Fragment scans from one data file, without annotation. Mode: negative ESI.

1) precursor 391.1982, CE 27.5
Ion m/z|Abund
59.0127|100.0

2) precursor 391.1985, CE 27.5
Ion m/z|Abund
59.0127|100.0

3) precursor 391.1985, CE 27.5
Ion m/z|Abund
59.0126|100.0
71.0127|13.3
73.0283|5.2
85.0285|3.9
89.0233|6.8
101.0234|8.6
113.0236|4.7
161.0450|4.7
349.1874|6.5

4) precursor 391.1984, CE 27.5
Ion m/z|Abund
59.0126|100.0
71.0127|11.6
73.0282|3.6
85.0284|7.1
89.0234|9.3
101.0236|9.0
113.0235|6.0
119.0342|3.8
150.0318|4.3
161.0452|4.8
165.0554|3.7
243.1240|4.2
331.1764|3.1
391.1981|3.9

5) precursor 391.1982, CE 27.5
Ion m/z|Abund
59.0127|100.0
71.0127|6.4
101.0235|3.7

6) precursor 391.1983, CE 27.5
Ion m/z|Abund
59.0126|100.0
71.0128|4.0
89.0234|6.0
101.0235|3.2
119.0343|3.1

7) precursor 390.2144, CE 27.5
Ion m/z|Abund
59.0126|9.6
61.9872|100.0

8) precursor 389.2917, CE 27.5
Ion m/z|Abund
59.0127|100.0

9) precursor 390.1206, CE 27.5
Ion m/z|Abund
59.0126|16.0
61.9872|100.0
227.1285|3.5
228.1331|4.8

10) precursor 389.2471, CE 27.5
Ion m/z|Abund
59.0126|100.0
65.8794|8.8
69.4323|79.3
104.2324|8.3
198.3211|10.8
343.7058|10.1
357.4537|12.0
365.9537|10.5

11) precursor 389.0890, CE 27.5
Ion m/z|Abund
59.0126|8.7
71.0127|5.4
87.0077|11.6
89.0234|4.2
101.0235|3.5
113.0237|4.9
165.1280|22.2
183.1387|60.0
184.1420|4.3
227.1289|100.0
228.1320|6.0
251.1290|5.0
389.0891|6.4

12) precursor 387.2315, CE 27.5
Ion m/z|Abund
59.0126|100.0
71.0127|24.1
85.0286|28.0
89.0236|23.4
101.0235|28.9
141.0165|29.2
251.8559|14.7
328.8776|16.1
360.0457|14.8

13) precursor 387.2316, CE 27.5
Ion m/z|Abund
59.0127|100.0
61.9869|14.8
71.0125|17.0
85.0284|15.6
89.0237|16.1
141.0159|15.5
259.2609|12.1
265.8310|11.1

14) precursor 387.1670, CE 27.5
Ion m/z|Abund
59.0127|62.3
71.0127|11.0
85.0285|2.0
89.0234|13.7
101.0235|8.7
113.0238|4.8
119.0342|5.4
163.1123|12.4
207.1028|2.7
387.1669|100.0

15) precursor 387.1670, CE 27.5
Ion m/z|Abund
59.0126|75.4
71.0127|15.1
85.0285|3.6
89.0234|17.0
101.0234|12.1
113.0235|6.2
119.0342|5.5
163.1123|45.7
164.1157|3.2
387.1668|100.0

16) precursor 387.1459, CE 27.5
Ion m/z|Abund
73.0284|17.7
135.0445|32.1
150.0318|6.9
165.0553|3.4
175.0396|15.6
207.0662|14.8
208.0740|24.7
222.0536|3.5
223.0974|5.1
236.0691|13.1
240.0635|3.8
251.0929|100.0
252.0964|7.2
254.0803|4.4
327.2186|4.1
387.1468|12.1

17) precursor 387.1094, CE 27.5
Ion m/z|Abund
71.0127|4.2
109.0286|3.7
117.0338|7.7
121.0285|3.2
134.0366|100.0
135.0397|4.3
147.0446|7.7
148.0527|3.3
149.0602|9.9
159.0446|3.8
178.0267|7.0
193.0503|61.8
194.0535|3.5
283.0982|3.9
284.1062|3.2
343.1192|27.8
344.1231|3.2
387.1094|74.2

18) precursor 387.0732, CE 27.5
Ion m/z|Abund
59.0127|19.7
71.0127|7.8
181.1229|8.5
207.0815|8.8
214.0636|6.8
225.0917|10.7
225.1132|15.8
228.0792|32.8
235.0765|15.8
239.0715|5.5
251.0719|7.1
252.0791|10.9
253.0872|48.1
260.0693|7.8
263.0716|12.5
271.0981|100.0
272.1013|10.1
281.0826|82.5
282.0861|8.4
299.0931|95.9
300.0966|10.7
387.0685|11.2

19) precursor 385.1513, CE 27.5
Ion m/z|Abund
59.0126|100.0

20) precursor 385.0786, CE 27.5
Ion m/z|Abund
57.0334|13.8
59.0127|8.7
71.0126|8.3
85.0284|100.0
129.0186|8.0
134.0367|5.0
147.0293|7.0
191.0194|37.3
209.0302|61.4
223.0608|3.1

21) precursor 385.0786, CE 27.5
Ion m/z|Abund
55.0177|3.3
57.0334|14.7
59.0127|8.6
71.0127|4.6
85.0284|100.0
129.0186|7.9
134.0367|4.9
147.0293|8.6
191.0195|27.1
209.0302|18.3

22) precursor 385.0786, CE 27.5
Ion m/z|Abund
57.0334|13.8
59.0126|7.5
71.0128|3.7
85.0285|100.0
129.0186|11.0
134.0365|4.1
147.0294|13.8
191.0195|42.2
209.0302|23.1

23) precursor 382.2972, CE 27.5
Ion m/z|Abund
59.0127|100.0

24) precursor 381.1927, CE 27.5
Ion m/z|Abund
58.0047|1.0
59.0127|6.3
69.0334|1.3
71.0127|7.0
73.0285|3.1
83.0128|1.4
85.0285|3.5
89.0232|1.7
99.0078|1.3
101.0235|6.7
101.0601|1.2
113.0234|2.9
131.0342|1.0
137.0966|2.1
161.0451|2.8
245.1923|1.4
249.1347|17.6
273.1871|1.0
275.2030|1.0
337.2028|29.8
338.2061|3.0
381.1926|100.0

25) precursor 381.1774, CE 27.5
Ion m/z|Abund
59.0126|100.0

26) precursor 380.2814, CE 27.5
Ion m/z|Abund
59.0126|100.0

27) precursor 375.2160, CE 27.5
Ion m/z|Abund
59.0126|58.0
95.0492|3.1
121.1015|29.4
171.1023|67.2
174.9923|5.2
217.0029|23.1
231.2129|4.0
275.2021|100.0
276.2057|10.5
278.1137|10.5
293.2128|92.2
294.2172|8.0
315.1950|47.5
316.1975|5.7
359.1856|11.9
375.2147|51.3

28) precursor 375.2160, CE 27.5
Ion m/z|Abund
59.0127|57.0
71.0490|4.5
174.9922|3.6
217.0031|16.6
223.1702|4.2
235.1706|29.9
275.2021|32.5
293.2130|100.0
294.2158|11.2
359.0131|4.4
375.2158|42.1

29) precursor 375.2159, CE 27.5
Ion m/z|Abund
59.0126|36.6
61.9871|3.5
69.9601|5.0
95.0492|39.4
174.9924|4.0
195.1390|10.6
217.0033|17.2
223.1337|10.1
246.1239|13.1
275.2017|5.6
278.1140|84.1
279.1182|7.1
293.2129|100.0
294.2158|10.1
315.1949|22.7
338.1223|9.8
375.2157|7.0

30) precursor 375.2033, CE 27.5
Ion m/z|Abund
59.0126|100.0
174.9920|4.3
217.0028|19.1

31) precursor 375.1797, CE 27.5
Ion m/z|Abund
59.0126|15.1
71.0127|11.2
174.9922|3.2
177.0916|3.5
192.1154|7.6
205.1236|3.3
217.0030|12.2
220.1469|41.5
221.1546|100.0
222.1580|7.5
236.1056|92.7
237.1094|7.0
293.1765|50.2
294.1796|4.8
318.0960|4.7
375.1797|11.6

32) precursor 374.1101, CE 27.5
Ion m/z|Abund
59.0126|6.1
61.9871|100.0
71.0127|3.1
243.1239|4.3

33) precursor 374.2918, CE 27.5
Ion m/z|Abund
59.0126|100.0
61.9872|5.2
174.9922|5.4
217.0031|22.9

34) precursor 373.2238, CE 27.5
Ion m/z|Abund
55.0177|5.2
57.0333|5.8
59.0126|46.0
71.0127|100.0
72.9919|4.1
73.0283|29.7
83.0127|12.4
85.0284|42.1
87.0076|4.2
89.0234|17.3
95.0128|6.8
99.0078|12.8
101.0234|69.4
113.0235|42.2
119.0342|6.0
143.0344|4.5
159.0293|10.2
161.0450|44.4
211.1703|7.3
285.1136|6.1
373.2240|10.8

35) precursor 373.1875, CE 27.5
Ion m/z|Abund
59.0127|100.0
71.0127|34.7
85.0285|7.6
89.0234|38.2
101.0235|25.5
113.0236|16.2
119.0342|20.8
161.0454|3.4
193.1234|4.0
373.1875|30.6

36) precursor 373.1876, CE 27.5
Ion m/z|Abund
59.0126|100.0
71.0127|17.5
73.0284|7.5
85.0284|5.8
89.0234|9.5
101.0235|12.6
113.0236|7.8
119.0342|4.6
161.0450|7.2
331.1770|4.4

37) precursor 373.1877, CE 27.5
Ion m/z|Abund
58.0049|4.0
59.0127|100.0
71.0127|58.0
72.9920|5.5
83.0127|3.3
85.0284|10.5
89.0234|68.3
95.0129|3.5
101.0235|35.3
113.0235|23.3
119.0342|35.6
131.0343|3.2
143.0341|4.2
161.0451|3.9
179.0559|7.0
193.1232|31.6
373.1876|23.1

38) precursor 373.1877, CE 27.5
Ion m/z|Abund
59.0127|100.0
71.0127|8.6
73.0284|3.8
85.0286|3.3
89.0234|4.0
101.0235|6.5
113.0235|4.3

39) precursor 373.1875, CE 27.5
Ion m/z|Abund
59.0126|100.0
71.0127|8.5
73.0284|5.2
89.0234|4.0
101.0235|6.0
113.0236|4.2

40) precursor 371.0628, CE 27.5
Ion m/z|Abund
57.0333|8.9
59.0126|14.3
71.0127|14.0
85.0284|66.7
87.0077|10.6
89.0234|8.4
101.0233|3.2
129.0187|5.2
133.0134|4.7
134.0364|4.2
135.0444|5.7
148.0522|12.4
162.0316|6.5
163.0757|6.2
177.0556|6.6
190.0632|7.5
191.0195|25.1
205.0872|4.4
207.0659|4.0
209.0302|100.0
235.0613|5.2
251.0564|10.6

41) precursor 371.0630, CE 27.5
Ion m/z|Abund
57.0334|6.0
59.0126|11.4
61.9871|4.2
71.0127|13.7
72.9923|3.7
75.0077|4.3
85.0285|48.5
87.0078|18.5
89.0235|6.4
101.0233|4.5
129.0187|3.5
135.0446|6.7
149.0594|3.1
151.0395|3.4
191.0199|20.1
209.0303|100.0
210.0349|3.8
235.0609|4.4

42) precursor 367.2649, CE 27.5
Ion m/z|Abund
133.0653|6.4
149.0966|73.5
150.0998|3.7
205.1597|41.6
206.1629|3.4
295.1701|3.8
367.2657|100.0

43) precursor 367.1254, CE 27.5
Ion m/z|Abund
57.0332|3.2
59.0126|62.6
70.8846|4.2
71.0128|17.3
72.9919|5.9
75.0076|20.9
85.0284|21.2
87.0079|6.1
89.0233|4.9
95.0128|4.5
99.0077|9.9
101.0234|3.3
103.0025|2.9
113.0237|17.4
117.0187|3.2
117.0549|34.8
249.0619|53.2
250.0668|2.9
267.0724|6.1
309.0833|10.3
349.1154|5.4
367.1252|100.0

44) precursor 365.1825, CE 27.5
Ion m/z|Abund
59.0127|100.0

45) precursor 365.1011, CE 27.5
Ion m/z|Abund
59.0127|16.1
186.0685|3.6
214.0631|11.4
254.0953|8.6
255.1030|100.0
256.1065|10.8
283.0983|83.2
284.1016|7.6
295.0836|3.2
305.0797|8.1

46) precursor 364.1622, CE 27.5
Ion m/z|Abund
61.9872|100.0

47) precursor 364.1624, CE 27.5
Ion m/z|Abund
59.0127|4.5
61.9872|100.0

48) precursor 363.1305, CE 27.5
Ion m/z|Abund
57.0333|6.8
59.0126|84.6
71.0127|47.1
72.9921|10.5
73.0284|5.8
75.0076|34.6
85.0285|42.9
87.0078|15.7
89.0234|14.2
95.0127|9.6
99.0078|24.3
101.0235|9.2
113.0236|58.6
113.0600|63.1
117.0184|5.6
183.1018|8.5
249.0620|42.9
267.0726|90.5
268.0757|7.1
287.1040|10.6
331.0943|6.2
363.1303|100.0

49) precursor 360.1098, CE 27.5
Ion m/z|Abund
59.0127|3.7
61.9872|100.0

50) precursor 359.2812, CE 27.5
Ion m/z|Abund
57.0334|3.6
59.0127|93.8
213.1855|3.4
217.0030|4.7
299.2599|12.5
359.2810|100.0

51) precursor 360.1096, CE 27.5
Ion m/z|Abund
59.0127|3.4
61.9871|100.0

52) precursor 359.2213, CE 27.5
Ion m/z|Abund
59.0127|23.8
277.2179|100.0
278.2212|8.8
359.2213|24.7

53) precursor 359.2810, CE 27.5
Ion m/z|Abund
59.0126|63.4
217.0028|2.5
299.2592|8.3
359.2809|100.0

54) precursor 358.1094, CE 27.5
Ion m/z|Abund
59.0127|10.1
95.0128|7.9
109.0286|14.5
121.0288|20.4
122.0368|8.2
137.0237|3.7
148.0523|3.6
150.0317|100.0
160.0399|4.5
211.1340|12.7
217.0026|3.8
358.1081|5.3

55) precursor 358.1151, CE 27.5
Ion m/z|Abund
59.0126|4.0
108.0810|100.0
109.0844|5.1
152.0711|75.5
166.0868|17.4
194.0822|7.4
196.0613|57.0
238.0723|8.6
298.0938|6.5
358.1146|10.8

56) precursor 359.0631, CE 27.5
Ion m/z|Abund
59.0125|6.7
71.0130|3.3
83.0129|13.4
109.0287|9.1
125.0238|39.9
135.0443|6.3
138.0316|3.2
149.0240|4.9
151.0032|15.2
153.0189|100.0
178.9983|5.0
197.0454|6.5
315.0733|5.9
359.0627|9.5

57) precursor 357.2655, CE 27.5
Ion m/z|Abund
57.0334|2.1
59.0126|3.0
61.9872|1.1
108.0207|0.6
109.0286|1.0
121.0287|2.8
123.0443|1.1
135.0447|0.7
139.0396|0.7
149.0239|3.1
177.0918|3.4
267.2337|2.9
297.2436|0.8
309.2438|0.9
327.1244|7.0
327.2545|12.1
328.1276|0.7
328.2583|1.2
339.1244|3.7
339.2540|2.3
355.2490|0.7
357.2653|100.0

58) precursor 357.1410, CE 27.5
Ion m/z|Abund
59.0126|42.7
61.9872|4.7
69.9666|14.0
71.0127|33.3
72.9922|3.4
73.0283|4.7
85.0284|5.8
87.0077|3.6
89.0234|36.5
95.0126|3.5
101.0233|21.5
113.0238|14.0
119.0341|14.5
123.0441|6.7
135.0658|14.9
143.0346|5.3
149.0452|3.2
153.0552|3.5
161.0449|7.5
179.0556|15.1
297.1194|100.0
298.1227|7.4

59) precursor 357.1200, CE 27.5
Ion m/z|Abund
59.0127|3.2
123.0444|80.8
151.0396|4.9
153.0552|100.0
154.0587|4.2
195.0660|5.1

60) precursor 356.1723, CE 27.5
Ion m/z|Abund
59.0126|4.9
61.9872|100.0
193.0866|3.4
194.0904|5.6

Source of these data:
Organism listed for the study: Lespedeza thunbergii subsp. Formosa
Mass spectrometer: Q Exactive
Dataset: Reference metabolome of Lespedeza thunbergii subsp. Formosa, several tissues, redundant spectra removed
